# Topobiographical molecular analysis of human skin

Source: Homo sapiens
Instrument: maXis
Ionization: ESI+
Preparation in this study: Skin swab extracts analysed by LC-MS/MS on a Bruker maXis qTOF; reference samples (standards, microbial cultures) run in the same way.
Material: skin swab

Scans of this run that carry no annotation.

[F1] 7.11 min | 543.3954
133.085 15
273.168 19
327.248 16
525.365 11
534.882 36
535.386 32
536.388 11
537.373 16
537.872 11
543.393 100

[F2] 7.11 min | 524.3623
133.085 24
512.868 53
513.371 35
513.873 24
515.350 52
521.211 25
521.382 76
521.885 64
522.389 44
524.364 100

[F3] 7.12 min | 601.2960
105.034 4
106.041 3
177.089 4
178.098 6
273.165 4
365.135 10
366.137 3
598.337 3
599.335 5
601.298 100

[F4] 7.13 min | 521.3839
177.090 24
178.091 12
399.188 11
457.181 11
512.868 61
513.373 27
513.877 14
515.348 20
515.848 18
521.383 100

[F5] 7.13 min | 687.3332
106.032 10
119.081 9
163.073 10
164.078 10
177.090 13
292.168 10
415.751 10
685.316 39
685.418 13
687.334 100

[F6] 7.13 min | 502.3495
177.089 32
490.856 91
491.357 86
491.864 38
493.334 100
493.837 76
499.370 93
499.868 88
500.371 47
502.348 93

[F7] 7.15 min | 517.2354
105.032 9
177.089 31
178.093 6
201.110 10
257.068 8
273.166 6
275.079 7
439.160 6
457.174 14
517.237 100

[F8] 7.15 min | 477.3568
133.086 14
188.102 13
254.135 12
370.735 25
468.843 100
469.344 44
469.846 29
471.322 62
471.822 27
477.354 74

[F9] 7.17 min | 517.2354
101.058 8
105.032 18
111.043 9
129.056 8
177.090 42
178.093 12
201.111 16
257.068 9
457.175 23
517.237 100

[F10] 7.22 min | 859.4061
177.090 14
183.116 9
232.029 9
243.149 9
316.179 10
441.206 14
496.244 10
525.290 9
856.284 9
859.414 100

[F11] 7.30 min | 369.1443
105.032 15
123.043 4
177.090 16
185.009 6
239.055 9
257.065 7
275.079 9
289.041 4
361.096 4
369.146 100

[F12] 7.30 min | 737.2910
125.096 2
129.049 2
177.093 6
178.100 3
290.146 2
299.207 2
377.193 5
378.197 3
594.178 2
737.294 100

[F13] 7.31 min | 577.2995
105.032 18
111.043 20
177.090 64
178.091 13
273.169 37
341.267 63
401.217 24
541.373 25
559.381 24
577.299 100

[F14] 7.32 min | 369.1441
105.032 29
106.035 6
177.088 17
178.095 5
183.105 4
185.015 4
257.067 6
275.077 5
361.097 6
369.146 100

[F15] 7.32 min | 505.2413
105.032 33
111.041 16
177.091 35
253.206 13
255.157 19
377.195 100
378.200 21
502.379 20
503.380 16
505.240 44

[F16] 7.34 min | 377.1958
105.031 37
177.090 73
178.094 22
232.072 19
250.086 42
251.046 100
251.087 12
252.048 15
375.202 61
377.194 87

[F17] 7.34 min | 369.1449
105.032 17
123.043 6
177.090 9
183.108 4
185.013 5
257.071 7
289.036 4
366.137 7
367.139 5
369.144 100

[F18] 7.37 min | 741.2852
105.032 17
111.043 7
177.090 20
178.089 4
273.200 3
365.132 16
366.133 5
379.198 4
401.214 4
741.286 100

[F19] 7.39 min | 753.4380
163.074 5
201.110 5
251.046 10
313.234 4
343.154 4
347.314 7
365.135 100
366.138 24
367.139 3
753.439 84

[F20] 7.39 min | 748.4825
129.054 44
163.074 58
201.110 50
251.045 100
273.168 53
313.237 56
343.151 54
401.216 75
731.457 47
748.481 54

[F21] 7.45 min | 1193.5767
273.028 59
274.031 8
413.184 100
414.188 27
415.191 4
803.382 59
804.386 27
805.388 8

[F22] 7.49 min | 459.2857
145.121 56
146.125 7
175.014 17
199.020 9
217.031 7
263.066 13
319.129 100
320.131 14
457.295 12
459.286 28

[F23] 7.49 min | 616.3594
105.032 30
111.043 9
177.090 44
178.091 6
265.083 6
377.195 100
378.197 22
405.242 6
599.333 11
600.333 6

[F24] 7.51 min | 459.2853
145.121 43
146.124 7
175.013 17
199.022 5
263.066 5
319.130 100
320.133 14
415.187 6
457.307 6
459.284 21

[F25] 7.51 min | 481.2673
105.064 3
110.098 2
163.102 2
194.144 3
254.136 4
341.113 16
363.316 3
466.391 3
479.328 3
481.268 100

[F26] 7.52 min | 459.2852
145.122 48
146.125 6
175.014 14
193.030 3
201.031 3
263.065 9
319.130 100
320.132 12
457.255 4
459.284 28

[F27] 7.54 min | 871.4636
185.112 11
196.998 4
341.112 39
342.115 7
481.268 100
482.271 25
483.272 7

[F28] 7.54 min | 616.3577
105.032 24
111.043 6
177.090 42
377.195 100
378.199 26
405.238 11
459.177 7
477.293 6
599.330 26
600.334 7

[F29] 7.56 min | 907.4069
105.033 23
163.075 28
164.076 7
177.088 9
251.043 7
481.271 7
545.238 9
785.370 12
904.455 7
907.408 100

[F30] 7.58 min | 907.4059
105.032 18
163.076 10
164.074 10
177.088 16
251.043 16
363.184 8
391.206 10
545.235 18
791.545 8
907.408 100

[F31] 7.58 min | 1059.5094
125.131 8
177.091 17
316.182 10
383.209 11
423.194 9
599.292 9
945.426 10
1055.567 9
1056.546 8
1059.512 100

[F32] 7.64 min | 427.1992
153.087 3
257.221 3
273.028 66
274.032 8
287.204 3
332.227 3
412.359 3
425.289 2
425.329 3
427.199 100

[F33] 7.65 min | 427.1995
177.149 6
252.126 5
253.130 5
273.113 100
274.117 16
275.111 6
291.126 15
307.359 5
425.448 5
425.510 5

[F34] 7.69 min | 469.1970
105.098 70
177.200 93
257.230 37
275.255 49
361.327 22
379.343 27
427.467 97
449.665 100
450.669 57
466.705 77

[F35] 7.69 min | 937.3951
133.165 64
141.180 52
149.152 57
178.204 100
239.152 57
255.320 52
378.343 50
472.431 52
503.576 55
794.753 83

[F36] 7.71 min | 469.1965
105.099 62
177.202 44
239.301 25
257.229 21
319.323 18
427.469 93
428.474 27
449.667 100
450.672 49
466.707 72

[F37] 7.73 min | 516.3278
105.098 34
133.170 20
177.203 100
178.207 27
188.221 20
199.250 21
243.304 22
481.657 40
507.680 33
513.561 48

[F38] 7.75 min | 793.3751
105.067 31
177.146 100
341.370 50
415.357 32
450.393 42
669.555 32
702.672 35
773.753 34
790.680 51
790.791 55

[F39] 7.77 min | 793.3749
105.031 10
111.042 8
177.089 18
215.128 7
251.048 5
378.202 4
773.503 5
789.425 7
791.541 5
793.376 100

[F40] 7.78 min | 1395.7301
177.089 81
201.110 95
255.158 31
273.169 41
377.195 100
401.215 81
455.262 23
577.300 26
601.316 25
1395.730 37

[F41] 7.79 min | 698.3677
177.089 100
201.110 58
228.135 18
273.171 20
328.185 26
365.134 40
366.143 17
377.195 44
401.214 48
602.328 19

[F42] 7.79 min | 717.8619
129.056 35
177.089 76
201.111 77
273.171 30
377.196 44
401.218 54
709.857 36
715.391 51
715.898 48
717.865 100

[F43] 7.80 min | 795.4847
215.125 2
377.192 2
455.222 3
455.272 2
563.353 2
669.337 3
670.351 3
723.429 2
793.553 2
795.486 100

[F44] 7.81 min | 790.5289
111.043 32
129.051 34
341.267 29
415.230 44
629.353 26
701.447 30
755.489 34
773.505 63
774.512 32
790.531 100

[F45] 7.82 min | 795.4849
111.042 2
177.091 2
509.306 2
523.291 2
577.293 3
669.343 4
670.357 2
710.409 2
792.544 3
795.486 100

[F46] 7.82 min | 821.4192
105.033 8
177.089 9
578.301 7
599.282 18
600.280 5
617.294 27
618.300 10
619.302 5
681.264 5
821.418 100

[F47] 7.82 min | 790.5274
111.043 63
129.055 41
215.125 47
341.268 43
555.388 47
629.348 56
773.505 58
774.505 36
788.601 38
790.528 100

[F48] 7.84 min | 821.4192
105.033 5
177.090 12
255.158 5
477.242 4
578.306 4
599.280 18
600.286 6
617.293 26
618.294 7
821.422 100

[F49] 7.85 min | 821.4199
105.032 4
177.090 8
477.239 2
578.302 4
599.280 13
600.288 5
617.292 12
618.298 3
681.267 3
821.422 100

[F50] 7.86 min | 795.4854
105.033 3
177.089 7
183.101 3
255.159 3
455.222 3
495.294 2
577.301 18
669.342 5
793.565 39
795.487 100

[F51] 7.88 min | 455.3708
125.092 9
143.104 7
173.150 6
199.130 7
239.236 12
313.275 7
323.255 7
361.326 8
437.331 6
455.371 100

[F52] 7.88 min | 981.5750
111.045 5
129.052 3
183.101 3
201.110 5
695.401 4
709.367 4
855.438 4
977.628 4
978.652 4
981.575 100

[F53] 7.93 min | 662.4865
105.068 5
109.101 2
145.116 3
337.104 3
641.513 2
658.535 7
659.374 3
659.536 3
660.535 3
662.488 100

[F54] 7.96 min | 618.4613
133.082 3
177.087 3
261.108 7
295.187 3
327.251 4
598.504 4
599.515 3
600.362 3
615.510 8
618.462 100

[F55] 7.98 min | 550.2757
105.032 19
111.044 9
123.042 6
133.085 8
177.090 100
178.093 23
201.111 20
328.688 8
377.196 17
401.213 14

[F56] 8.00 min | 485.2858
105.032 1
177.089 2
178.094 1
179.096 1
225.076 1
405.353 1
465.404 1
485.286 100

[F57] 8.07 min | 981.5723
111.042 4
201.110 5
441.208 4
509.317 4
563.357 4
641.312 8
695.359 6
709.409 5
710.416 4
981.574 100

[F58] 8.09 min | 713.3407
105.032 16
175.008 4
177.090 11
337.109 6
353.302 10
365.129 8
377.193 7
378.200 6
710.493 5
713.341 100

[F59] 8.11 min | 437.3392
105.070 6
143.090 6
155.010 8
173.131 7
185.131 6
213.165 7
215.142 7
420.374 13
435.283 6
437.339 100

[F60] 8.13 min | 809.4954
183.097 6
451.347 6
469.237 6
470.231 6
509.312 7
537.302 8
577.382 6
597.277 6
723.415 9
809.501 100

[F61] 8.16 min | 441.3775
105.071 51
145.120 65
149.095 60
245.234 58
261.219 56
273.224 53
282.155 53
389.332 63
398.276 60
399.252 100

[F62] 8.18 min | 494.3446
101.060 7
105.031 19
111.051 5
123.042 8
129.051 7
177.089 100
178.095 19
283.257 7
355.284 11
492.271 6

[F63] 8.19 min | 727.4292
121.101 6
135.117 5
141.162 13
223.142 11
295.156 6
363.301 10
365.135 100
366.138 20
379.199 5
471.254 6

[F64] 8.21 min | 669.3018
105.031 19
177.090 100
178.092 17
201.110 21
327.250 57
377.195 35
666.423 47
667.354 26
667.424 27
669.302 49

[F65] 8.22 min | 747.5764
245.125 4
309.280 5
385.282 100
386.283 27
403.294 5
629.461 4
647.470 15
648.471 10
649.477 6
747.575 10

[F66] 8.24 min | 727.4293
141.163 10
223.144 12
363.300 9
364.302 4
365.134 100
366.137 24
367.140 5
647.465 9

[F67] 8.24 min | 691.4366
125.095 26
227.127 81
228.128 22
397.221 100
398.226 25
415.231 87
483.367 56
653.458 32
654.465 28
691.439 47

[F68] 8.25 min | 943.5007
105.032 7
177.089 18
199.167 21
423.196 5
545.233 7
567.317 6
799.378 5
939.553 8
940.556 6
943.503 100

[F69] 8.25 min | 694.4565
125.095 7
171.097 5
211.088 4
227.122 10
285.200 5
337.104 21
363.301 5
691.595 4
692.437 4
694.458 100

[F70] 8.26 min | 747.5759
245.126 5
385.283 100
386.284 20
387.288 7
629.456 4
630.465 4
647.472 11
648.470 4
747.577 10

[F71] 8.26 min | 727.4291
141.160 7
223.143 9
363.300 13
365.134 100
366.136 26
367.136 4
647.455 6

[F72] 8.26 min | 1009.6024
129.053 4
201.108 5
301.201 5
341.264 4
455.225 6
469.236 4
737.400 6
883.471 9
1005.641 5
1009.603 100

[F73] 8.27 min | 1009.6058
147.062 4
377.199 4
437.214 4
669.349 9
723.423 3
777.473 6
884.464 4
1005.672 4
1007.629 5
1009.607 100

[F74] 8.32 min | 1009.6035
111.043 2
215.123 2
469.239 3
669.352 3
777.472 2
883.458 4
923.523 3
1005.654 3
1006.658 3
1009.607 100

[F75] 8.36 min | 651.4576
98.983 9
183.097 6
255.159 7
273.169 100
274.169 17
493.294 12
562.388 5
633.445 22
634.452 15
651.451 13

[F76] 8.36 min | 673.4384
175.007 7
213.110 8
273.172 18
279.082 8
283.261 12
295.152 7
383.200 8
393.124 12
671.414 11
673.438 100

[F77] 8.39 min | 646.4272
138.127 9
188.138 9
192.171 9
201.114 14
245.132 13
273.166 14
643.455 14
644.407 11
644.462 9
646.428 100

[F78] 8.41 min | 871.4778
105.032 5
177.087 7
295.228 3
435.359 4
545.237 5
560.390 4
599.292 5
695.394 5
745.333 4
871.480 100

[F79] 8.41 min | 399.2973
98.986 7
104.973 6
132.082 7
177.166 7
244.112 6
245.128 9
246.129 6
259.146 11
381.351 6
399.297 100

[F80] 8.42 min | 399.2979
105.068 8
116.061 7
117.070 6
119.090 6
213.162 7
246.132 7
251.025 7
259.141 9
397.375 30
399.297 100

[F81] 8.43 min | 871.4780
105.031 16
177.090 9
477.351 8
495.296 8
549.342 7
561.385 7
868.608 6
868.715 8
869.493 8
871.481 100

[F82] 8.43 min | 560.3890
107.083 10
173.116 7
190.120 12
237.118 11
255.228 8
262.251 8
323.290 20
369.218 10
558.373 24
560.389 100

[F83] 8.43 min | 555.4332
145.098 17
162.126 17
183.100 16
190.122 28
236.127 76
237.134 18
254.136 100
323.289 18
366.260 93
367.265 38

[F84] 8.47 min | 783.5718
149.022 5
253.149 3
279.158 4
393.297 100
394.299 32
395.305 6
413.264 48
414.264 20
415.271 4
485.289 4

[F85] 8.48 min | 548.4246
173.153 28
272.695 13
277.215 21
295.224 21
539.911 100
540.414 59
540.909 20
542.390 24
542.889 20
548.427 69

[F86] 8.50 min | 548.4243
115.109 28
173.153 33
231.196 22
295.226 35
539.910 84
540.414 82
540.918 29
542.392 27
542.884 22
548.425 100

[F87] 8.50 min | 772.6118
97.096 9
131.083 8
183.110 9
309.197 9
365.139 28
399.298 9
755.583 14
756.593 13
770.610 14
772.613 100

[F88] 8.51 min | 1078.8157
99.079 4
115.076 4
231.190 7
244.161 4
577.398 4
599.354 4
646.445 4
680.591 6
1076.602 4
1078.815 100

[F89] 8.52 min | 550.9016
173.153 18
231.190 12
539.912 41
540.410 33
540.916 12
542.385 15
542.886 23
548.424 48
548.927 30
550.904 100

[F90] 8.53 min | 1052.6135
129.053 24
177.088 36
183.102 33
201.109 66
313.236 49
377.192 36
681.380 19
745.339 19
945.445 19
1052.610 100

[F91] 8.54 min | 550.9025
202.121 21
248.123 15
539.908 43
540.412 19
540.911 32
542.386 25
542.891 22
548.423 48
548.926 45
550.900 100

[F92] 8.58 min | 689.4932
177.088 18
281.240 11
337.267 14
355.283 22
377.192 8
617.502 12
633.517 12
635.523 12
687.452 24
689.495 100

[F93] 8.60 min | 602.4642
105.033 11
165.069 10
236.007 11
256.230 10
365.137 30
442.808 12
599.356 26
599.495 14
600.347 21
602.466 100

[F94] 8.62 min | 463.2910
129.049 8
163.070 8
195.120 8
307.208 8
310.289 10
323.135 17
337.155 10
447.403 18
448.411 8
463.291 100

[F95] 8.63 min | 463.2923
139.075 7
147.119 8
151.095 6
195.119 17
323.137 6
337.151 8
338.159 5
447.402 45
448.405 17
463.293 100

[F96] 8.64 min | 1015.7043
335.218 47
349.203 19
685.460 28
699.438 19
700.451 23
703.473 43
1011.675 54
1012.680 61
1013.676 36
1015.708 100

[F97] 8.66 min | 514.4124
105.033 12
177.091 35
178.094 12
210.120 9
245.032 9
363.326 10
385.264 10
409.323 9
472.356 12
514.414 100

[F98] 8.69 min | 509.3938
131.104 58
141.164 30
145.120 40
177.089 26
229.080 18
239.142 34
243.098 38
369.240 48
379.300 31
509.392 100

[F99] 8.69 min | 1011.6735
295.223 8
335.218 19
349.200 16
685.468 18
686.466 8
699.443 30
700.451 9
1007.722 17
1008.728 13
1011.673 100

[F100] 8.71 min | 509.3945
98.983 23
131.105 51
132.110 24
229.081 28
239.139 27
243.096 34
369.236 79
370.243 17
379.289 19
509.395 100

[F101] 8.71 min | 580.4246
173.152 31
568.931 40
569.434 22
569.933 17
571.410 19
571.908 22
577.444 52
577.947 69
578.449 41
580.427 100

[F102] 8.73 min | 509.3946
98.984 22
131.107 37
145.120 17
229.080 12
239.138 24
243.097 24
369.238 45
370.238 11
379.295 12
509.395 100

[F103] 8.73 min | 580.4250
115.110 10
173.151 32
568.933 28
569.430 25
569.937 22
571.411 22
577.444 53
577.948 65
578.447 43
580.425 100

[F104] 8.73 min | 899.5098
175.014 6
177.091 9
399.176 6
463.289 7
523.323 6
545.233 7
577.370 6
745.342 6
896.736 10
899.512 100

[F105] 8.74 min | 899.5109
175.012 6
177.089 18
283.263 8
463.295 8
523.314 5
545.228 8
777.484 7
896.573 5
896.747 6
899.511 100

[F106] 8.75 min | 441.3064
159.019 3
175.014 100
176.019 7
193.026 11
301.157 3
302.155 3

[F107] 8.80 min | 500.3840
175.014 100
176.018 7
179.108 5
193.022 7
197.122 4
315.172 26
316.171 5
455.325 16
456.336 3
463.299 4

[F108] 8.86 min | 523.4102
98.983 16
145.122 30
243.098 96
251.158 12
383.254 100
384.256 23
479.314 23
480.313 10
521.213 34
523.410 84

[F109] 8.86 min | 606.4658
115.109 12
117.089 18
173.154 16
423.360 21
495.291 17
496.287 11
597.952 29
598.455 19
600.943 11
606.470 100

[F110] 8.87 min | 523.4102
145.121 32
146.122 9
187.034 12
243.098 95
244.102 12
383.254 100
384.258 20
479.313 14
521.211 20
523.411 77

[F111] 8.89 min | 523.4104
98.983 6
145.121 25
187.034 5
243.097 72
244.099 5
383.255 100
384.259 13
479.312 9
521.212 9
523.410 84

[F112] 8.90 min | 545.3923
120.970 3
171.098 2
175.015 2
176.016 2
185.115 10
265.079 10
342.270 2
405.236 4
477.313 3
545.392 100

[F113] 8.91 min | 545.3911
123.043 2
147.112 2
185.115 11
186.116 3
209.152 2
265.079 8
405.238 3
441.301 2
477.312 3
545.392 100

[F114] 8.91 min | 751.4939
311.292 16
312.294 5
337.102 21
441.210 7
469.363 6
731.515 9
748.653 7
749.538 6
749.586 6
751.496 100

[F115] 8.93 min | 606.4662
115.112 7
117.089 7
173.153 10
225.073 8
545.375 6
597.952 25
598.457 16
598.958 8
600.931 8
606.467 100

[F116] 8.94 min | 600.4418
161.059 21
173.154 16
179.070 18
225.073 54
281.136 33
299.147 29
327.250 22
411.272 100
412.276 16
523.398 24

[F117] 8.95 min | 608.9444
115.110 10
173.152 13
597.950 19
598.453 19
605.401 26
606.402 38
606.470 85
606.966 64
607.410 22
608.946 100

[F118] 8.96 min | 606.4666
173.151 9
207.064 15
225.075 24
433.255 15
545.382 13
546.380 8
597.949 33
598.455 13
598.949 9
606.465 100
